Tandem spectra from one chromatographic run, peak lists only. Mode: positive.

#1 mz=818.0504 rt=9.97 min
**Minor** 159.1384, 251.0972, 295.1842, 385.1533, 551.3552, 614.4119, 647.4916, 669.9525, 708.4947, 731.5984, 738.4982, 738.9972, 740.8060, 758.9940, 782.5223, 786.0600, 797.3015, 814.0352, 814.2958, 814.5765, 814.6962, 815.0649, 815.4808, 815.5317, 815.6735, 816.0629, 816.5219
**Dominant** 818.0515

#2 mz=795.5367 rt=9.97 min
**Minor** 129.0959, 174.9874, 186.9566, 205.1921, 244.1600, 326.1484, 344.8929, 351.2369, 441.3002, 468.2413, 481.9318, 531.3986, 706.8224, 714.9574, 736.4869, 750.9044, 759.4979, 767.4830, 769.5356, 782.5345, 785.0490, 792.0429, 792.9570, 793.4097, 793.5734, 793.9971
**Major** 793.0491
**Dominant** 795.5356

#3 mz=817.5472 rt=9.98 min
**Minor** 131.0688, 133.0866, 249.1433, 259.1705, 309.2788, 371.2444, 397.2690, 419.1747, 496.3507, 532.3644, 602.9011, 611.0212, 641.4238, 641.4698, 668.9980, 699.9944, 738.9974, 759.7604, 782.5367, 783.0261, 784.5338, 795.5156, 798.0390, 800.7960, 803.4387, 814.6698
**Major** 815.5765
**Dominant** 817.5504

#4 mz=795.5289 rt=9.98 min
**Minor** 219.0300, 224.1796, 283.2665, 284.2682, 295.0905, 295.1222, 325.6855, 327.2172, 338.1018, 355.9407, 395.3852, 411.0740, 496.7563, 513.3026, 650.4285, 727.4894, 760.4962, 775.0254, 788.2114, 791.4938, 791.9769, 792.0633, 792.5525, 793.0379, 793.1461, 793.5530, 793.6439
**Dominant** 795.5333

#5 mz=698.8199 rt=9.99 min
**Minor** 229.1572, 244.1692, 247.1560, 247.8257, 273.1849, 302.7004, 332.2160, 345.0864, 378.2334, 389.2488, 399.7476, 413.3316, 429.2875, 437.7665, 438.2955, 447.2778, 479.2074, 525.8516, 538.3664, 661.4312, 695.7254, 696.5448, 696.9695, 697.1463
**Major** 215.1451, 696.1315, 696.8050
**Dominant** 696.4675

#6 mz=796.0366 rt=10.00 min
**Minor** 187.0984, 254.0455, 261.1008, 268.9366, 310.2737, 322.0478, 333.2086, 378.4608, 395.3639, 487.3130, 491.8279, 516.7305, 584.3799, 612.0977, 629.0374, 668.4500, 727.0117, 729.5586, 737.5006, 748.9423, 767.3120, 791.9938, 792.5495, 793.5738, 794.0347, 794.5115
**Major** 309.2838
**Dominant** 796.0365

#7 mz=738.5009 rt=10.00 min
**Minor** 175.0336, 223.0960, 231.0667, 262.1936, 279.2215, 281.1361, 295.1293, 309.2804, 337.1953, 347.1704, 349.1974, 367.2504, 373.1881, 380.7406, 421.2614, 485.3581, 513.3760, 562.6479, 598.3759, 647.1879, 680.0589, 687.1331, 735.0176, 735.5864, 736.5272, 736.9837
**Major** 736.0115
**Dominant** 738.4959

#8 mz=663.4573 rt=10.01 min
**Minor** 108.0869, 117.0914, 159.9779, 171.1025, 183.2106, 251.0485, 253.1008, 255.1599, 327.0818, 328.0786, 440.2118, 496.8336, 551.2548, 552.3308, 584.1132, 607.3848, 608.3964, 617.3127, 659.9787, 660.4749, 660.9499, 661.4464
**Major** 383.1374, 439.2048, 496.2708
**Dominant** 495.2674, 551.3286, 663.4565

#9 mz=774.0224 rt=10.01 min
**Minor** 99.0753, 110.0714, 116.0866, 283.1458, 283.2669, 329.9413, 341.1399, 347.2010, 438.7912, 487.2996, 500.3994, 551.5418, 564.4087, 603.3173, 688.9594, 712.0001, 727.4977, 729.5024, 745.9404, 748.5047, 751.4918, 770.4744, 770.4995, 770.6665, 771.0288, 772.0425, 772.1133
**Dominant** 774.0208

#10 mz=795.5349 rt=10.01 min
**Minor** 83.0823, 117.0946, 213.1649, 221.0764, 255.1120, 269.1456, 289.1258, 298.9909, 456.3352, 493.2905, 539.2823, 552.3641, 583.3738, 625.0276, 687.7831, 710.4494, 730.4891, 735.0014, 738.5087, 739.8116, 750.5106, 771.4156, 792.0308, 792.9869, 793.0482, 793.3920, 793.5589
**Dominant** 795.5418

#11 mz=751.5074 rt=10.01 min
**Minor** 81.0314, 89.0563, 157.1216, 171.0918, 179.1440, 240.9901, 247.8281, 309.2869, 351.2064, 361.2580, 382.1174, 467.0954, 494.3327, 519.2129, 553.3371, 595.8669, 612.4221, 691.7720, 716.4758, 739.0103, 741.0558, 747.5049, 748.5131, 749.4468, 749.4982, 749.5448, 749.8395
**Dominant** 751.5085

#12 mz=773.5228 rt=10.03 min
**Trace** 177.1179, 262.8576, 310.2775, 409.7612, 559.0977, 636.4078, 755.0247, 769.9906, 770.1926, 770.8442
**Minor** 109.0758, 110.0695, 174.1591, 235.9015, 252.1822, 409.2682, 440.1908, 663.4518, 696.4612, 739.5352, 755.1346, 769.6865, 770.5272, 770.6055, 771.0433, 771.0897, 771.5508
**Dominant** 773.5204

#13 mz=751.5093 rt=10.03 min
**Minor** 86.0924, 87.0535, 100.0841, 101.0671, 115.1124, 238.8011, 242.8443, 271.1134, 283.2596, 309.2756, 349.2596, 435.7178, 467.3028, 487.6704, 512.3083, 529.2238, 607.3934, 641.1884, 686.4381, 692.9122, 701.4152, 747.9827, 748.0115, 748.4957, 749.5103, 749.8336
**Major** 749.0144
**Dominant** 751.5103

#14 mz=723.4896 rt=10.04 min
**Trace** 247.1571, 251.0388, 327.0791, 383.1411, 440.2011, 441.2038, 446.9754, 496.2597, 497.2758, 552.3302, 608.4044, 609.4069, 665.4606, 670.3159, 686.3098, 719.5025, 720.0099, 720.5140, 721.0214
**Minor** 439.2038, 495.2640, 551.3303, 607.3929, 663.4554, 664.4587, 687.4442
**Major** 686.4365
**Dominant** 685.4356

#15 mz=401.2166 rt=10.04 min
**Trace** 119.9564, 344.2279, 344.6660
**Minor** 83.0035, 131.0858, 137.0571, 194.9629, 262.0477, 264.0484, 268.8919, 271.1123, 280.0930, 283.8770, 285.1321, 297.1122, 352.6777, 353.1821, 353.6783, 354.1810, 354.6670, 360.1935, 361.1835, 368.0006, 378.0165, 389.7137, 399.2517, 401.2192
**Dominant** 399.3072

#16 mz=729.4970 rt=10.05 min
**Trace** 283.2639, 496.2631, 685.3337, 688.4492, 703.4417, 706.4855, 726.1545, 726.4603
**Minor** 687.4448, 729.4977
**Dominant** 685.4371, 686.4380

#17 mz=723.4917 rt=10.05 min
**Trace** 251.0463, 251.0996, 327.0791, 383.1351, 440.2086, 496.2720, 497.2764, 552.3293, 608.3897, 665.4596, 688.4417, 720.0034, 720.5181, 723.4949
**Minor** 439.2032, 495.2659, 551.3289, 607.3860, 663.4544, 664.4565, 687.4485
**Major** 686.4418
**Dominant** 685.4355

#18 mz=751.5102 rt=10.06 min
**Trace** 130.0741, 137.1084, 551.3152, 745.3050
**Minor** 117.9593, 199.1348, 237.1104, 237.1558, 267.1735, 279.8681, 283.2639, 309.2825, 320.2177, 466.7946, 512.0672, 596.9831, 685.4344, 705.4750, 748.0216, 748.0671, 748.5553, 748.9960, 749.4984, 749.5450, 749.6977, 749.8411
**Major** 87.0553
**Dominant** 751.5062

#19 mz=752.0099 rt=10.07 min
**Trace** 247.0387, 663.4508, 686.4304, 693.9449, 720.3737
**Minor** 108.0863, 125.0211, 309.2753, 495.2684, 561.1170, 583.3860, 685.4382, 685.7716, 691.2262, 711.8157, 716.4838, 717.0085, 723.4915, 737.0806, 741.0195, 749.0316, 749.1733, 749.5018, 749.8255, 750.5037
**Major** 87.0550, 750.1774
**Dominant** 752.0056

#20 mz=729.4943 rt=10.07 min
**Trace** 686.3405, 688.4528, 691.4199, 706.1448, 706.4827, 725.8302, 726.4484, 726.4930, 726.8732, 727.5029
**Minor** 687.4439, 729.4951
**Major** 686.4403
**Dominant** 685.4365

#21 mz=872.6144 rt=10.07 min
**Trace** 166.1340, 181.0368, 208.1367, 217.1094, 251.1329, 251.1897, 364.2519, 447.2972, 647.4247, 679.4420, 685.4554, 729.9998, 790.9797, 839.2473, 844.1072, 859.8740, 868.6154, 868.8427, 869.1993, 869.3467, 869.8339
**Minor** 869.0942, 869.5605, 869.5923, 870.0992, 870.5483, 870.6554
**Dominant** 872.6118

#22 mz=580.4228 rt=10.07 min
**Trace** 282.2706, 283.2472, 358.2722, 475.9894, 546.3227, 554.2224, 574.2336
**Minor** 106.9441, 147.0646, 198.0894, 208.1025, 212.9140, 227.2407, 243.1754, 258.0125, 301.2157, 327.1471, 339.2155, 401.0093, 465.0698, 517.9850, 535.3134, 548.8555, 559.1484, 577.4088, 577.4616, 577.9494
**Dominant** 580.4273

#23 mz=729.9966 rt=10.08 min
**Trace** 309.2736, 495.2706, 688.4433, 694.9776, 704.4427, 726.5058, 727.5121
**Minor** 687.4423, 729.9937
**Dominant** 685.4359, 686.4385

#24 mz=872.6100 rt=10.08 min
**Trace** 143.0996, 205.1414, 301.2086, 409.2686, 429.2789, 443.0032, 445.2654, 662.9128, 687.4802, 699.4825, 707.9667, 709.0313, 760.5121, 790.4683, 809.5652, 843.6473, 869.0867, 869.5653, 870.1078, 870.2620
**Minor** 173.1561, 217.1051, 734.6370, 869.3497, 869.6561, 869.8557, 870.6259
**Dominant** 872.6132

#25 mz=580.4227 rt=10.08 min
**Trace** 80.9472, 101.0647, 115.1114, 157.0399, 159.1205, 160.0712, 247.1643, 267.2029, 283.1182, 306.1786, 310.1373, 313.2308, 339.3307, 343.2950, 351.1758, 365.1626, 437.2882, 475.1353, 539.0007, 541.4310, 578.4441, 578.8792
**Minor** 99.0407, 167.0284, 273.0203, 577.3476, 577.4030
**Dominant** 580.4266

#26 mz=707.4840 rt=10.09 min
**Minor** 173.1490, 186.1259, 215.1436, 247.8352, 309.2833, 345.2156, 438.3201, 445.3149, 447.3021, 540.4181, 581.4415, 611.9135, 634.2098, 663.4554, 664.4521, 687.4774, 701.9240, 703.4406, 703.9437, 703.9902, 704.4797, 705.0141, 705.4769, 705.8027
**Dominant** 707.4826

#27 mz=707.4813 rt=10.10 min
**Trace** 118.0971, 183.0792, 409.2730, 553.3524, 655.4211, 669.9739, 672.9579, 679.2654, 680.8039, 705.2880
**Minor** 137.1068, 175.1276, 185.1152, 306.2157, 325.8993, 467.3092, 663.4456, 699.4691, 704.4929, 704.9869, 705.5020, 705.8069, 705.9783
**Dominant** 707.4822

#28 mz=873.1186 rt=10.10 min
**Trace** 157.0863, 363.9135, 496.3481, 545.2937, 582.8896, 609.7457, 611.3925, 678.4931, 707.9910, 710.9636, 804.5727, 808.7589, 836.1384, 865.1661, 868.8096, 869.3633, 869.5464, 869.7541, 870.5547, 871.1284
**Minor** 214.1589, 217.1036, 795.5381, 869.6004, 869.8595, 870.1463, 870.6442
**Dominant** 873.1159

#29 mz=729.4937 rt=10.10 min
**Trace** 185.1156, 309.2784, 310.2741, 632.9399, 648.8324, 688.4418, 689.4566, 690.4832, 706.8088, 724.8926, 725.4870, 725.8271, 725.9962, 726.1636, 727.0041, 727.0459, 727.4669, 727.5110
**Minor** 687.4451, 729.4955
**Major** 686.4390
**Dominant** 685.4366

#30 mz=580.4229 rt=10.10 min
**Trace** 76.9343, 101.0951, 115.9601, 121.0710, 170.1981, 190.8967, 210.0901, 239.0197, 263.0752, 282.2578, 289.2307, 299.2287, 312.2314, 317.0624, 325.1008, 334.1717, 351.2219, 357.2722, 365.1895, 371.2785, 436.7737, 518.5762, 529.3751, 571.8501, 577.9411, 578.4532
**Minor** 577.3818
**Dominant** 580.4227

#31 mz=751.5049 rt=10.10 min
**Trace** 255.2565, 322.8593, 336.0107, 438.2987, 440.2166, 663.4494, 670.4451, 725.1396
**Minor** 87.0547, 180.1043, 209.0433, 309.2802, 329.1898, 337.2291, 396.2710, 467.0868, 574.6452, 610.4223, 681.7380, 685.4134, 719.5113, 725.4896, 747.5219, 748.5388, 749.0509, 749.5215, 749.8307
**Dominant** 751.5070

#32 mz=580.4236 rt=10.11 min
**Trace** 85.0966, 90.9742, 99.0718, 113.1313, 124.0864, 148.9552, 184.2114, 190.9032, 214.1533, 217.1059, 221.0718, 261.1171, 266.8566, 272.7144, 321.1779, 357.2535, 359.2682, 369.8279, 408.9995, 466.3271, 487.3203, 520.9643, 521.8514, 577.0663, 577.3720, 577.8904, 578.3860
**Dominant** 580.4229

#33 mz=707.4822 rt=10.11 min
**Trace** 204.1542, 267.1785, 447.3034, 583.3850, 613.4873
**Minor** 81.0306, 113.0616, 175.1279, 309.2438, 309.2836, 320.8092, 328.0867, 406.3149, 422.2988, 475.2856, 682.0299, 704.4633, 704.5168, 705.0069, 705.4078, 705.4713, 705.5146, 705.8187, 705.9485
**Dominant** 707.4819

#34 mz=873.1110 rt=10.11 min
**Trace** 123.0374, 173.0494, 186.1220, 213.1092, 216.0338, 217.0986, 409.7900, 438.1343, 686.4573, 732.8737, 748.5656, 749.9404, 774.0927, 786.6682, 840.5925, 856.5311, 869.0646, 869.3495, 870.0431, 870.3431, 870.7640, 870.8411, 871.5945
**Minor** 870.0894, 870.1434, 870.5923, 870.6349
**Dominant** 873.1132

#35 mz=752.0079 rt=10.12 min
**Minor** 82.9469, 87.0543, 101.0605, 169.0105, 181.0127, 224.1641, 248.0540, 273.1827, 278.1393, 284.8048, 310.2785, 442.1733, 640.0861, 664.4425, 716.4906, 725.8486, 726.1566, 731.1810, 732.0619, 742.0400, 748.0346, 748.6037, 749.0353, 750.1683, 750.5006
**Major** 749.5096, 749.8324
**Dominant** 752.0014

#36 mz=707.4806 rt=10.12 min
**Trace** 200.1222, 206.1352, 244.1628, 245.1661, 247.8347, 248.1644, 305.8727, 309.2835, 383.7670, 559.3295, 645.9254, 679.4733, 703.8767, 704.4800, 705.2645, 705.8114
**Minor** 117.0881, 137.1054, 233.1741, 316.2061, 401.2582, 408.2573, 505.3401, 703.9700, 704.0045, 705.0110, 705.4500
**Dominant** 707.4849

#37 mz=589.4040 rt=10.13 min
**Minor** 123.0425, 197.1150, 223.0979, 243.1772, 250.9944, 252.1088, 253.1035, 293.1331, 302.2832, 305.0795, 310.3036, 387.2457, 391.1711, 396.8317, 404.2445, 440.1840, 466.3142, 499.0795, 506.3589, 517.4525, 547.0343, 580.5739, 586.0361, 586.4756, 586.5362, 587.4102, 587.5440
**Dominant** 589.4043

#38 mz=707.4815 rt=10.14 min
**Trace** 81.0283, 87.0473, 117.0882, 198.1263, 200.1226, 203.0573, 228.8217, 229.1428, 238.1516, 239.7926, 258.1706, 316.1980, 363.9164, 389.2544, 417.2454, 570.1953, 583.8826, 664.4619, 704.9980, 705.0726, 705.4050, 705.4987, 705.9670
**Minor** 185.1150, 704.5029, 704.8135, 705.1694
**Dominant** 707.4847

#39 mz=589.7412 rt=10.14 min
**Minor** 138.9024, 157.0908, 179.1501, 185.1293, 217.1075, 235.1291, 243.1722, 245.9339, 251.0102, 271.1466, 281.3013, 285.2786, 293.0107, 319.1467, 347.2343, 353.0760, 397.2150, 407.2397, 419.1684, 426.2224, 475.9915, 541.2963, 558.4034, 560.0298, 588.0469
**Major** 587.4134, 587.5431
**Dominant** 589.7373

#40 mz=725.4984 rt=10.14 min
**Trace** 230.9083, 283.2634, 363.9174, 365.2039, 409.2695, 444.7697, 495.2203, 498.2276, 551.3301, 684.5521, 717.9590, 718.3662, 721.9719, 722.1453, 722.9921, 723.3734, 723.8508
**Minor** 439.2158, 495.2682, 607.3979, 663.4485, 664.5023, 686.4351, 687.4459, 723.4952, 723.9978
**Major** 725.4920
**Dominant** 685.4369

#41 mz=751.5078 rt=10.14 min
**Minor** 87.0537, 101.0974, 117.0864, 173.0789, 215.1507, 246.9105, 271.8364, 308.2305, 309.2812, 327.1346, 335.8859, 375.2329, 488.8708, 640.4290, 666.4516, 706.8089, 725.8235, 737.4805, 739.9022, 747.6357, 748.0342, 748.5214, 749.0386, 749.1624, 749.4940, 749.5450, 749.8389
**Dominant** 751.5093

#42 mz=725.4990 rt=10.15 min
**Trace** 214.1430, 247.8302, 607.3976, 654.8138, 663.4505, 665.4675, 683.6217, 685.3463, 722.5279, 723.5149
**Minor** 117.0933, 309.2804, 664.4534, 687.4285, 722.9957, 723.5417, 723.9849
**Major** 686.4418
**Dominant** 685.4373, 725.4949

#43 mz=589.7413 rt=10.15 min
**Minor** 81.0297, 118.9846, 137.0615, 165.0620, 197.9880, 217.0788, 256.1237, 265.1712, 268.9769, 275.0821, 305.2122, 324.8956, 343.9047, 358.8788, 363.2576, 371.2945, 420.3354, 432.9495, 467.7088, 473.2215, 550.6049, 550.9485, 558.4068, 561.8452, 587.3842, 587.4184, 587.5562
**Dominant** 589.7374

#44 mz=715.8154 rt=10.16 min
**Minor** 177.1133, 196.0672, 228.1483, 247.8302, 248.1653, 258.1674, 266.8512, 267.0930, 302.7126, 379.7204, 518.9860, 569.4133, 611.4156, 619.4191, 650.2867, 676.3292, 700.4883, 710.5696, 713.3091, 713.9792
**Major** 228.8184, 233.1734, 670.4563, 685.4885, 685.9730, 713.8395, 714.1761
**Dominant** 715.8188

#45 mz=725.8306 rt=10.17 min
**Trace** 117.0867, 215.1418, 446.2791, 475.3431, 525.3629
**Minor** 375.2509, 383.2579, 447.3002, 467.3383, 551.7072, 663.3235, 663.4345, 664.4595, 667.1299, 687.4799, 688.9982, 716.1871, 722.0325, 723.2942, 723.4127, 723.4955, 723.5793, 723.8450, 723.9937, 724.1803
**Major** 686.4366
**Dominant** 685.4373, 725.8307

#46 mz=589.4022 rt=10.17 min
**Trace** 133.9922, 275.1226, 281.2952, 315.0204, 353.1799, 405.3279, 495.2629, 515.2939, 544.9869, 545.9822
**Minor** 163.1112, 257.0351, 291.1893, 342.8961, 346.1559, 385.1785, 445.2737, 525.9809, 542.9651, 545.2653, 583.3961, 586.0176, 586.0532, 586.3902, 587.4116, 587.5020, 587.5505
**Dominant** 589.4001

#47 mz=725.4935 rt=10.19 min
**Minor** 101.0941, 117.0849, 267.1715, 285.8579, 309.2709, 331.7363, 363.9105, 377.0921, 397.2457, 405.1470, 439.1945, 465.2891, 467.3056, 551.3342, 583.8637, 607.3853, 648.9714, 686.4388, 688.9703, 707.4865, 712.8578, 721.8229, 722.9969
**Major** 685.4355
**Dominant** 725.4956

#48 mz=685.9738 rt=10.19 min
**Minor** 108.0867, 133.0872, 174.9530, 213.1112, 262.2521, 265.2509, 271.1118, 300.2934, 307.0843, 309.2854, 319.0773, 391.1561, 437.2392, 467.2206, 501.2721, 551.3717, 562.0670, 573.7180, 577.0194, 609.0662, 653.4637, 664.4842, 683.1194, 683.4321, 683.4752, 683.8245, 684.1688
**Dominant** 685.9702

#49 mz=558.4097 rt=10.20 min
**Trace** 98.9191, 157.0915, 158.9689, 181.1064, 197.0732, 205.1334, 215.9795, 217.1034, 221.0462, 227.2364, 233.0421, 233.0905, 237.1158, 239.0912, 251.1355, 292.9891, 304.2380, 330.8483, 343.0008, 347.2890, 371.2489, 526.3279, 556.3284
**Minor** 181.0860, 213.1154, 437.2420, 555.3928
**Dominant** 558.4121

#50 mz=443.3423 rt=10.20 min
**Major** 181.0813, 231.0643, 239.0347, 381.2123
**Dominant** 95.0829, 152.9951, 209.0772, 237.1095, 238.1501, 244.9662, 249.1164, 317.0030, 338.2222, 354.8297, 401.8292, 441.2037, 441.2979

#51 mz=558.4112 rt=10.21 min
**Trace** 109.1026, 113.1345, 138.0626, 151.0340, 157.0185, 175.0405, 175.1348, 176.9978, 179.1040, 184.0333, 185.0444, 197.0812, 200.9984, 223.0927, 249.1443, 253.1462, 255.0251, 285.0466, 349.0882, 355.2462, 425.2108, 437.0084, 496.9766, 541.3962, 544.0926, 555.0116, 556.4648
**Dominant** 558.4099
